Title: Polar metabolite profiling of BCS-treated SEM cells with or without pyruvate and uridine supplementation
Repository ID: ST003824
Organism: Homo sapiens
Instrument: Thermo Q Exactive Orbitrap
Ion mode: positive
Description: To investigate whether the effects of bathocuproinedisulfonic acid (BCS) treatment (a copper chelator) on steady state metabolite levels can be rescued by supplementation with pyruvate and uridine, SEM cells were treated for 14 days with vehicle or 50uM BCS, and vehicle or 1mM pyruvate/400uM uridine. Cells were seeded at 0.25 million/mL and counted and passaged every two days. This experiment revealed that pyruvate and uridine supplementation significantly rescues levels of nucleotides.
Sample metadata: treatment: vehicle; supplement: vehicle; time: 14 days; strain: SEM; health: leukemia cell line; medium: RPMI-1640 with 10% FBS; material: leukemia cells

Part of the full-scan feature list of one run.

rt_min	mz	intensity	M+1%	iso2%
10.22	245.112	7.6e5	13	-
10.24	138.055	1.1e6	9	-
10.24	136.061	7.2e5	-	-
10.27	608.087	3.6e6	19	5
10.27	204.086	2.9e6	8	-
10.27	630.065	7.3e5	21	-
10.37	275.087	6.1e5	12	-
10.42	165.087	1.9e6	-	-
10.42	231.097	7.9e5	8	-
10.62	156.076	9.1e5	6	-
10.65	263.123	4.2e6	10	1
10.65	165.087	1.7e6	-	-
10.70	203.052	3.5e6	7	-
10.70	185.076	1.2e6	-	-
10.70	244.078	9.4e5	9	-
10.72	223.074	1.2e6	-	-
11.00	231.010	1.5e6	6	-
11.00	210.060	8.8e5	6	-
11.03	226.055	6.6e5	6	-
11.08	212.095	5.8e6	7	4
11.08	737.989	7.2e5	36	21
11.10	508.001	1.3e7	12	3
11.10	584.086	9.8e5	18	5
11.13	529.970	3.5e6	26	15
11.13	405.007	1.8e6	11	3
11.13	136.061	1.7e6	5	-
11.13	570.995	1.7e6	25	16
11.13	422.034	7.9e5	12	-
11.21	136.061	1.6e6	6	-
11.21	291.129	1.0e6	9	-
11.28	177.050	1.7e6	6	-
11.28	134.045	1.3e6	5	-
11.31	199.032	1.4e6	5	-
11.44	305.096	2.7e6	12	2
11.44	327.078	2.0e6	12	2
11.44	350.154	8.5e5	15	-
11.44	343.052	6.1e5	12	7
11.46	277.102	8.2e5	11	-
11.61	242.641	7.3e5	23	-
11.64	136.062	9.1e5	-	-
11.69	180.086	7.4e5	7	-
12.10	484.974	2.0e6	10	4
12.10	502.001	1.3e6	11	4
12.10	506.943	7.1e5	25	17
12.25	215.016	6.3e5	7	-
12.43	483.990	9.6e5	11	4
12.51	306.092	7.4e5	10	-
12.53	133.097	2.0e6	6	-
12.53	116.070	1.1e6	6	2
13.05	523.996	7.2e5	13	-
13.67	155.127	4.2e6	-	-
13.67	137.103	2.1e6	-	-
13.67	130.086	9.7e5	7	-
13.67	147.112	9.3e5	7	-
13.75	322.075	9.0e6	13	2
13.75	344.057	5.9e6	13	2
13.75	665.124	1.1e6	26	7
13.75	360.031	9.9e5	12	6
13.75	304.065	9.0e5	12	-
13.75	367.132	7.9e5	14	-
14.16	175.118	4.0e7	7	-
14.21	185.127	1.7e7	-	-
14.21	184.123	8.9e5	-	-
15.07	74.096	1.3e6	-	-
16.18	118.086	1.7e6	-	-
17.38	165.087	6.6e5	6	-
17.81	146.165	8.9e5	-	-
17.86	128.953	2.4e8	-	-
17.86	130.957	1.3e6	-	-
17.94	381.876	1.4e6	-	-
17.96	402.880	1.2e7	5	-
17.96	314.901	6.3e6	3	-
17.96	464.880	5.1e6	-	-
17.96	129.956	3.2e6	-	-
17.96	632.841	3.0e6	-	-
17.96	128.948	2.5e6	-	-
17.96	716.823	2.4e6	14	6
17.96	800.804	1.3e6	14	-
17.96	541.818	1.3e6	-	-
17.96	886.758	9.9e5	18	-
17.96	128.992	8.6e5	-	-
17.96	610.859	8.2e5	-	-
17.96	694.840	7.6e5	-	-
17.96	274.935	7.2e5	-	-
17.96	466.839	6.2e5	-	-
17.98	592.826	5.8e6	-	-
17.98	128.957	2.1e6	-	-
17.98	212.935	1.7e6	-	-
17.98	358.891	1.6e6	-	-
17.98	844.764	1.6e6	14	-
17.98	954.675	1.4e6	14	-
17.98	990.751	1.3e6	23	-
17.98	696.813	1.1e6	-	-
17.98	968.767	1.1e6	-	-
17.98	727.814	9.9e5	-	-
17.98	656.797	9.5e5	-	-
17.98	769.802	8.1e5	-	-
17.98	519.837	6.8e5	-	-
18.01	234.917	1.0e8	-	-
18.01	274.909	9.3e7	3	2
18.01	340.880	5.5e7	4	-
18.01	380.872	3.7e7	-	-
18.01	446.844	2.9e7	4	-
18.01	486.837	1.9e7	4	4
18.01	552.810	1.7e7	6	3
18.01	208.938	9.0e6	-	-
18.01	658.770	8.1e6	8	4
18.01	636.787	6.9e6	7	4
18.01	530.827	6.8e6	6	-
18.01	592.800	6.6e6	6	14
18.01	614.804	6.1e6	7	-
18.01	486.862	5.9e6	6	4
18.01	676.802	5.1e6	8	5
18.01	698.785	4.6e6	11	6
18.01	654.824	4.5e6	12	6
18.01	420.865	4.0e6	-	-
18.01	782.767	3.4e6	9	-
18.01	252.927	3.0e6	-	-
18.01	738.806	2.8e6	12	-
18.01	548.864	2.8e6	8	-
18.01	526.882	2.7e6	-	-
18.01	698.758	2.7e6	7	-
18.01	804.752	2.5e6	13	7
18.01	822.787	2.2e6	17	6
18.01	826.733	2.2e6	-	-
18.01	130.957	2.0e6	-	-
18.01	928.752	2.0e6	18	-
18.01	760.783	2.0e6	12	-
18.01	742.751	1.7e6	10	-
18.01	950.729	1.3e6	-	-
18.01	625.781	1.3e6	-	-
18.01	718.795	1.3e6	-	-
18.01	236.921	1.3e6	-	-
18.01	707.804	1.1e6	21	-
18.01	634.814	1.1e6	-	-
18.01	833.779	1.1e6	-	-
18.01	687.794	1.1e6	-	-
18.01	749.792	1.1e6	-	-
18.01	711.749	1.0e6	-	-
18.01	932.698	1.0e6	14	-
18.01	848.710	9.4e5	-	-
18.01	939.744	9.3e5	-	-
18.01	667.789	9.1e5	-	-
18.01	910.716	8.9e5	-	-
18.01	561.824	8.8e5	-	-
18.01	731.746	7.7e5	-	-
18.01	762.756	7.4e5	-	-
18.01	811.796	6.9e5	-	-
18.01	895.777	6.6e5	-	-
18.01	813.769	6.6e5	-	-
18.03	128.953	2.9e8	-	-
18.03	168.945	3.3e7	-	-
18.03	318.898	1.4e7	4	-
18.03	424.862	1.3e7	5	-
18.03	508.844	6.8e6	6	4
18.03	296.916	6.6e6	4	-
18.03	570.843	5.5e6	9	4
18.03	906.769	2.6e6	-	-
18.03	605.789	1.4e6	-	-
18.03	884.785	1.2e6	-	-
18.03	780.794	1.2e6	-	-
18.03	678.761	1.1e6	-	-
18.03	603.817	1.0e6	-	-
18.03	864.775	1.0e6	17	-
18.03	685.821	1.0e6	-	-
18.03	612.832	9.9e5	-	-
18.03	623.823	9.9e5	-	-
18.03	875.767	9.8e5	-	-
18.03	643.833	9.6e5	-	-
18.03	791.785	9.5e5	-	-
18.03	499.826	8.5e5	-	-
18.03	771.775	8.4e5	27	-
18.03	382.876	8.0e5	-	-
18.03	948.756	7.3e5	23	-
18.03	976.658	7.2e5	-	-
18.03	550.837	7.1e5	-	-
18.03	855.757	6.8e5	-	-
18.03	740.779	6.1e5	-	-
18.06	764.729	3.1e6	-	-
18.06	354.893	2.6e6	-	-
18.06	729.787	8.7e5	-	-
18.06	917.760	7.9e5	-	-
18.06	853.783	7.8e5	-	-
18.06	959.748	7.4e5	-	-
18.06	709.777	7.1e5	-	-
18.08	720.768	3.8e6	-	-
18.08	235.920	2.3e6	-	-
18.08	665.816	1.4e6	-	-
18.08	342.884	1.0e6	-	-
18.08	866.751	8.1e5	-	-
18.08	234.905	8.1e5	-	-
18.08	870.692	7.7e5	-	-
18.08	128.991	7.7e5	-	-
18.08	448.848	7.5e5	-	-
18.08	274.894	7.4e5	-	-
18.08	824.760	6.9e5	-	-
18.08	358.916	6.5e5	-	-
18.08	583.807	6.1e5	-	-
18.11	128.959	9.7e5	-	-
18.11	645.806	9.1e5	-	-
